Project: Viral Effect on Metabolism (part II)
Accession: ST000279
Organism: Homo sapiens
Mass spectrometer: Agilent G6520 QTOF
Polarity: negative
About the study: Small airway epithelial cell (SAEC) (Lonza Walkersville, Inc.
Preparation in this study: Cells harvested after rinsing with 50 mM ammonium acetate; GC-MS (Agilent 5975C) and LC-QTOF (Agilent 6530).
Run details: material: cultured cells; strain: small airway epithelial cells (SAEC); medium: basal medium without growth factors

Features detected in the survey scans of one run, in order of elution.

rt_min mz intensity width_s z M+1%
21.00 297.201 1.8e3 73 1 20
21.00 257.927 1.3e3 8 - -
21.04 489.277 1.9e3 19 - -
21.04 609.351 1.6e3 54 - -
21.04 499.272 1.2e3 12 - -
21.04 404.233 1.2e3 41 - -
21.05 475.299 1.3e3 103 - -
21.07 214.913 1.3e3 24 - -
21.07 188.938 1.2e3 18 - -
21.14 339.031 1.3e3 62 - -
21.14 198.957 1.2e3 5 - -
21.15 271.027 1.9e3 6 - -
21.17 419.274 1.3e3 29 - -
21.17 260.920 1.1e3 37 - -
21.19 474.279 1.1e3 19 - -
21.20 477.330 1.2e3 45 - -
21.20 294.890 1.1e3 27 - -
21.27 487.280 1.3e3 67 - -
21.29 176.980 1.4e3 89 - -
21.30 418.251 1.1e3 27 - -
21.34 463.282 1.6e3 16 - -
21.34 543.958 1.3e3 13 - -
21.37 286.912 2.0e3 56 - -
21.37 255.027 1.2e3 7 - -
21.40 270.881 1.4e3 53 - -
21.40 477.324 1.1e3 14 - -
21.44 132.998 1.8e3 31 - -
21.45 391.249 1.7e3 45 - -
21.52 474.285 1.1e3 13 - -
21.54 358.878 1.4e3 67 - -
21.55 263.038 1.7e3 50 - -
21.55 583.348 1.4e3 13 - -
21.55 327.014 1.1e3 37 - -
21.57 232.177 1.3e3 39 - -
21.57 254.023 1.2e3 42 - -
21.59 271.082 1.3e3 5 - -
21.60 271.030 2.4e3 55 - -
21.65 286.047 1.2e3 41 - -
21.67 419.271 1.3e3 26 - -
21.67 255.026 1.2e3 10 - -
21.69 418.247 1.1e3 7 - -
21.70 339.028 1.1e3 9 - -
21.72 275.107 1.4e3 20 - -
21.72 195.034 1.2e3 47 - -
21.75 409.278 1.3e3 40 - -
21.77 489.284 1.4e3 24 - -
21.80 270.935 1.1e3 31 - -
21.82 327.014 1.1e3 29 - -
21.84 463.288 1.6e3 100 - -
21.84 307.014 1.2e3 34 - -
21.85 286.047 1.1e3 12 - -
21.87 391.249 1.4e3 31 - -
21.87 205.053 1.4e3 102 - -
21.87 489.290 1.2e3 7 - -
21.87 345.014 1.2e3 29 - -
21.89 365.233 1.5e3 41 1 22
21.90 271.080 1.3e3 9 - -
21.92 609.354 1.7e3 44 - -
21.95 253.071 2.7e3 146 - -
21.95 347.209 1.1e3 12 - -
21.95 592.331 1.1e3 114 - -
21.95 583.346 1.1e3 9 - -
21.97 195.036 1.3e3 10 - -
21.99 176.980 1.3e3 44 - -
22.00 255.024 1.3e3 20 - -
22.02 270.881 1.7e3 53 - -
22.02 461.288 1.7e3 57 - -
22.02 263.041 1.4e3 19 - -
22.04 448.267 1.7e3 179 - -
22.05 489.277 1.2e3 10 - -
22.07 216.920 1.1e3 49 - -
22.09 249.026 3.0e3 218 - -
22.10 263.038 1.5e3 6 - -
22.15 260.919 1.2e3 64 - -
22.17 339.033 1.3e3 42 - -
22.17 489.282 1.1e3 22 - -
22.19 297.028 1.2e3 72 - -
22.27 168.965 1.3e3 76 - -
22.27 434.967 1.1e3 13 - -
22.29 196.903 1.3e3 11 - -
22.32 608.378 1.1e3 16 - -
22.39 253.072 2.7e3 13 - -
22.39 263.041 1.3e3 6 - -
22.40 474.840 1.9e3 33 - -
22.40 198.955 1.6e3 90 - -
22.40 325.025 1.4e3 14 - -
22.45 297.025 1.5e3 11 - -
22.45 204.911 1.2e3 7 - -
22.47 881.025 1.3e3 421 - -
22.49 414.872 1.3e3 56 1 36
22.52 259.919 1.7e3 10 - -
22.54 297.200 1.3e3 27 - -
22.54 391.247 1.2e3 33 - -
22.55 288.912 1.7e3 22 - -
22.57 473.278 1.8e3 97 - -
22.57 423.277 1.5e3 39 - -
22.60 955.972 3.5e3 4 - -
22.60 983.996 2.1e3 22 1 30
22.60 1034.990 1.6e3 7 - -
22.60 1177.238 1.5e3 4 - -
22.60 241.217 1.2e3 85 - -
22.60 281.248 1.2e3 30 - -
22.60 337.231 1.2e3 8 - -
22.64 234.925 2.8e3 9 - -
22.64 214.914 1.9e3 57 - -
22.64 271.079 1.5e3 40 - -
22.64 304.169 1.3e3 78 - -
22.67 157.121 1.6e3 18 - -
22.67 254.908 1.4e3 13 - -
22.67 176.981 1.2e3 13 - -
22.69 116.999 1.3e3 11 - -
22.70 205.054 1.5e3 29 - -
22.70 255.025 1.3e3 8 - -
22.70 270.935 1.2e3 8 - -
22.72 204.913 1.2e3 186 - -
22.77 365.236 1.2e3 10 - -
22.79 435.288 2.0e3 10 - -
22.79 271.080 1.5e3 29 - -
22.79 391.249 1.3e3 41 - -
22.80 609.350 1.8e3 95 - -
22.84 441.872 1.1e3 69 - -
22.85 274.881 2.2e3 60 - -
22.87 287.045 1.2e3 30 - -
22.87 608.383 1.1e3 37 - -
22.89 448.985 1.1e3 41 - -
22.92 197.035 1.2e3 37 - -
22.97 461.287 1.5e3 8 - -
22.97 227.201 1.4e3 132 - -
22.97 176.979 1.2e3 88 - -
22.97 202.054 1.2e3 35 - -
22.99 432.261 1.1e3 7 - -
23.00 412.824 1.1e3 33 - -
23.04 284.268 1.9e3 227 - -
23.04 254.956 1.4e3 30 - -
23.04 461.293 1.3e3 17 - -
23.05 263.041 1.5e3 38 - -
23.09 475.842 1.2e3 39 - -
23.10 132.997 1.7e3 137 - -
23.10 463.285 1.3e3 13 - -
23.12 423.272 1.3e3 7 - -
23.14 254.905 1.7e3 33 - -
23.17 216.919 1.2e3 94 - -
23.19 439.875 1.4e3 168 - -
23.22 440.871 2.6e3 268 - -
23.22 263.039 1.5e3 23 - -
23.22 191.020 1.4e3 137 - -
23.24 176.930 2.6e3 81 - -
23.24 155.061 1.3e3 198 - -
23.25 254.022 1.2e3 85 - -
23.27 450.314 1.4e3 82 - -
23.30 198.956 1.4e3 41 - -
23.30 364.888 1.3e3 51 - -
23.32 380.902 1.6e3 124 - -
23.32 463.289 1.2e3 18 - -
23.35 365.237 1.2e3 8 - -
23.37 297.028 1.4e3 114 - -
23.39 473.273 1.6e3 16 - -
23.39 339.030 1.2e3 79 - -
23.40 270.881 2.1e3 189 - -
23.40 318.887 1.7e3 208 - -
23.40 423.275 1.5e3 47 - -
23.40 225.077 1.1e3 32 - -
23.42 358.880 2.1e3 299 1 29
23.42 263.041 1.4e3 10 - -
23.42 260.917 1.3e3 8 - -
23.45 461.288 1.4e3 13 - -
23.45 307.014 1.1e3 10 - -
23.49 198.956 1.6e3 29 - -
23.49 167.025 1.2e3 37 - -
23.50 294.889 1.7e3 4 - -
23.50 255.023 1.5e3 65 - -
23.50 192.070 1.5e3 36 - -
23.50 215.036 1.3e3 232 - -
23.55 134.973 2.0e3 392 - -
23.55 195.034 1.7e3 44 - -
23.55 263.037 1.6e3 21 - -
23.55 94.981 1.4e3 189 - -
23.55 441.871 1.1e3 30 - -
23.57 288.911 2.2e3 54 - -
23.57 254.958 1.4e3 27 - -
23.60 196.904 1.5e3 43 - -
23.60 255.022 1.4e3 8 - -
23.62 270.934 1.3e3 55 - -
23.65 271.029 3.4e3 146 - -
23.65 260.920 1.5e3 127 - -
23.65 337.233 1.1e3 23 - -
23.70 461.290 1.6e3 29 - -
23.70 780.028 1.2e3 395 - -
23.72 132.936 2.8e3 509 - -
23.74 168.962 1.5e3 8 - -
23.75 434.970 1.9e3 254 - -
23.75 390.965 1.1e3 17 - -
23.77 196.907 1.4e3 10 - -
23.80 307.017 1.2e3 82 - -
23.82 380.902 1.4e3 89 - -
23.84 234.923 3.5e3 156 - -
23.85 196.903 1.5e3 12 - -
23.85 121.130 1.5e3 184 - -
23.87 271.079 1.7e3 32 - -
23.92 198.953 1.4e3 24 - -
23.95 780.027 1.3e3 103 - -
23.97 275.106 1.5e3 147 - -
24.00 518.848 2.0e3 230 - -
24.02 435.281 1.8e3 9 - -
24.02 254.959 1.3e3 24 - -
24.09 578.815 1.1e3 128 - -
24.10 168.964 1.7e3 182 - -
24.10 475.300 1.1e3 71 - -
24.14 476.839 1.4e3 187 - -
24.14 116.998 1.2e3 19 - -
24.15 263.040 1.5e3 46 - -
24.15 448.986 1.4e3 186 - -
24.17 314.877 1.1e3 15 - -
24.19 225.075 1.5e3 10 - -
24.19 337.233 1.1e3 41 - -
24.20 275.103 1.5e3 10 - -
24.24 423.277 1.2e3 9 - -
24.24 347.212 1.1e3 61 - -
24.25 196.904 1.5e3 28 - -
24.27 432.264 1.5e3 51 - -
24.29 178.983 1.1e3 55 - -
24.29 461.286 1.1e3 22 - -
24.30 254.906 1.8e3 83 - -
24.34 448.267 1.3e3 27 - -
24.35 456.831 1.7e3 222 - -
24.39 257.925 2.8e3 334 - -
24.39 254.956 1.1e3 13 - -
24.42 259.921 2.1e3 292 - -
24.42 390.965 1.4e3 77 - -
24.42 517.850 1.1e3 31 - -
24.44 249.024 2.4e3 13 - -
24.44 196.934 1.1e3 6 - -
24.45 270.933 1.2e3 17 - -
24.50 395.867 2.0e3 223 - -
24.50 475.301 1.3e3 20 - -
24.52 356.994 2.8e3 275 - -
24.52 176.931 2.7e3 124 - -
24.52 196.994 1.9e3 33 - -
24.55 191.020 1.3e3 19 - -
24.57 255.023 1.5e3 44 - -
24.64 391.249 1.2e3 36 - -
24.64 254.957 1.1e3 6 - -
24.65 473.844 1.4e3 188 - -
24.65 216.922 1.1e3 12 - -
24.69 225.077 1.3e3 38 - -
24.75 116.999 1.2e3 14 - -
24.75 207.200 1.2e3 12 - -
24.79 191.021 1.2e3 109 - -
24.80 263.038 1.8e3 53 - -
24.82 216.919 1.2e3 73 - -
24.82 448.266 1.2e3 23 - -
24.82 254.957 1.2e3 17 - -
24.84 192.903 2.6e3 382 - -
24.84 270.935 1.2e3 36 - -
24.84 291.102 1.1e3 7 - -
24.85 262.073 1.2e3 12 - -
24.87 210.922 3.3e3 11 - -
24.87 423.274 1.4e3 62 - -
24.89 271.077 1.5e3 50 - -
24.94 196.904 1.7e3 28 - -
24.95 275.106 1.7e3 51 - -
24.95 207.200 1.1e3 4 - -
24.97 435.281 1.8e3 38 - -
24.97 418.249 1.2e3 31 - -
24.99 473.277 1.8e3 106 - -
24.99 176.977 1.2e3 6 - -
24.99 178.983 1.1e3 27 - -
25.02 198.954 1.3e3 26 - -
25.04 475.841 1.7e3 196 - -
25.05 398.862 2.2e3 225 - -
25.05 450.311 1.2e3 73 - -
25.07 475.299 1.2e3 23 - -
25.07 578.814 1.1e3 50 - -
25.12 263.042 1.6e3 29 - -
25.14 253.216 1.2e3 54 - -
25.19 371.000 1.1e3 13 - -
25.25 412.824 1.8e3 201 - -
25.25 195.033 1.5e3 77 - -
25.25 390.963 1.3e3 38 - -
25.25 176.979 1.2e3 16 - -
25.27 249.026 2.9e3 55 - -
25.27 351.094 1.1e3 20 - -
25.29 370.868 3.3e3 197 - -
25.29 476.333 1.7e3 75 - -
25.29 380.900 1.3e3 5 - -
25.29 448.270 1.2e3 30 - -
25.32 461.288 1.4e3 72 - -
25.35 114.926 1.5e3 221 - -
25.35 297.029 1.4e3 149 - -
25.37 98.952 1.9e3 359 - -
25.37 263.039 1.6e3 82 - -
25.39 534.808 1.9e3 207 - -
25.39 260.919 1.6e3 135 - -
25.39 275.106 1.4e3 15 - -
25.40 311.902 1.6e3 160 - -
25.44 116.998 1.4e3 37 - -
25.44 178.984 1.1e3 34 - -
25.45 275.104 1.4e3 5 - -
25.47 288.911 2.2e3 120 - -
25.47 423.273 1.2e3 22 - -
25.47 207.200 1.1e3 13 - -
25.50 270.935 1.2e3 79 - -
25.50 463.290 1.2e3 12 - -
25.54 592.328 1.1e3 53 - -
25.55 339.036 1.3e3 9 - -
25.55 176.980 1.2e3 10 - -
25.59 176.929 2.6e3 15 - -
25.62 270.884 1.6e3 8 - -
25.62 430.834 1.3e3 119 - -
25.62 354.855 1.3e3 139 - -
25.64 312.900 1.5e3 155 - -
25.64 297.026 1.4e3 15 - -
25.65 198.956 1.2e3 24 - -
25.65 608.384 1.1e3 48 - -
25.67 306.077 1.2e3 25 - -
25.67 423.275 1.1e3 28 - -
25.70 120.037 3.0e3 654 - -
25.70 418.251 1.2e3 27 - -
25.70 287.044 1.2e3 42 - -
25.72 780.028 1.2e3 334 - -
25.74 414.872 2.4e3 218 - -
25.74 176.976 1.2e3 12 - -
25.77 327.015 1.1e3 9 - -
25.79 609.351 1.5e3 136 - -
25.79 351.095 1.4e3 47 - -
25.80 293.891 2.9e3 204 - -
25.80 214.914 2.7e3 255 - -
25.80 137.937 2.1e3 168 - -
25.80 196.904 1.7e3 25 - -
25.82 307.015 1.5e3 75 - -
25.82 196.930 1.1e3 8 - -
25.82 417.267 1.1e3 12 - -
25.94 176.931 2.7e3 64 - -
25.94 297.026 1.3e3 8 - -
25.94 318.890 1.3e3 11 - -
25.94 207.200 1.2e3 26 - -
25.94 339.029 1.1e3 11 - -
25.95 352.857 3.0e3 191 1 28
25.97 215.036 1.3e3 53 - -
25.99 330.997 2.9e3 204 - -
25.99 391.250 1.2e3 13 - -
26.02 270.881 1.9e3 42 - -
26.04 364.889 1.6e3 192 - -
26.05 473.277 1.5e3 18 - -
26.05 450.312 1.1e3 11 - -
26.07 176.979 1.2e3 23 - -
26.09 475.297 1.4e3 23 - -
26.10 288.912 2.1e3 45 - -
26.12 255.024 1.6e3 77 - -
26.12 311.902 1.4e3 47 - -
26.17 881.025 1.3e3 589 - -
26.19 380.902 1.3e3 75 - -
26.20 318.887 1.4e3 46 - -
26.20 430.833 1.4e3 52 - -
26.20 605.997 1.1e3 144 - -
26.24 294.890 2.7e3 186 - -
26.24 254.906 2.0e3 130 - -
26.24 198.955 1.1e3 6 - -
26.25 463.287 1.2e3 32 - -
26.25 337.235 1.1e3 77 - -
26.25 273.024 1.1e3 27 - -
26.27 196.910 1.6e3 5 - -
26.27 286.100 1.5e3 60 - -
26.29 176.977 1.2e3 17 - -
26.30 274.881 2.9e3 222 - -
26.34 312.900 1.5e3 52 - -
26.35 288.910 2.0e3 20 - -
26.39 609.348 1.4e3 11 - -
26.39 462.283 1.1e3 11 - -
26.44 270.882 1.6e3 34 - -
26.45 276.223 2.0e3 17 - -
26.45 307.011 1.7e3 17 - -
26.49 983.996 1.7e3 125 - -
26.49 489.291 1.3e3 24 - -
26.49 241.218 1.2e3 105 - -
26.54 781.471 1.5e3 48 1 55
26.57 345.013 2.6e3 197 - -
26.57 341.030 1.1e3 33 - -
26.59 929.548 1.2e3 16 1 50
26.60 369.102 1.2e3 12 - -
26.60 297.203 1.1e3 17 - -
26.62 307.014 1.6e3 29 - -
26.62 255.021 1.4e3 10 - -
26.65 499.275 1.8e3 17 - -
26.67 265.150 2.9e3 12 - -
26.67 263.102 1.4e3 25 - -
26.69 783.440 1.2e3 67 - -
26.70 195.034 1.6e3 80 - -
26.70 196.906 1.3e3 25 - -
26.72 260.921 1.1e3 18 - -
26.74 417.271 2.6e3 69 - -
26.74 571.240 1.6e3 43 - -
26.74 773.468 1.6e3 60 - -
26.75 755.457 2.9e3 82 - -
26.75 255.023 1.6e3 30 - -
26.77 423.276 2.9e3 49 - -
26.77 406.247 1.8e3 73 - -
26.77 757.429 1.8e3 61 - -
26.77 563.350 1.5e3 17 - -
26.77 429.264 1.4e3 32 - -
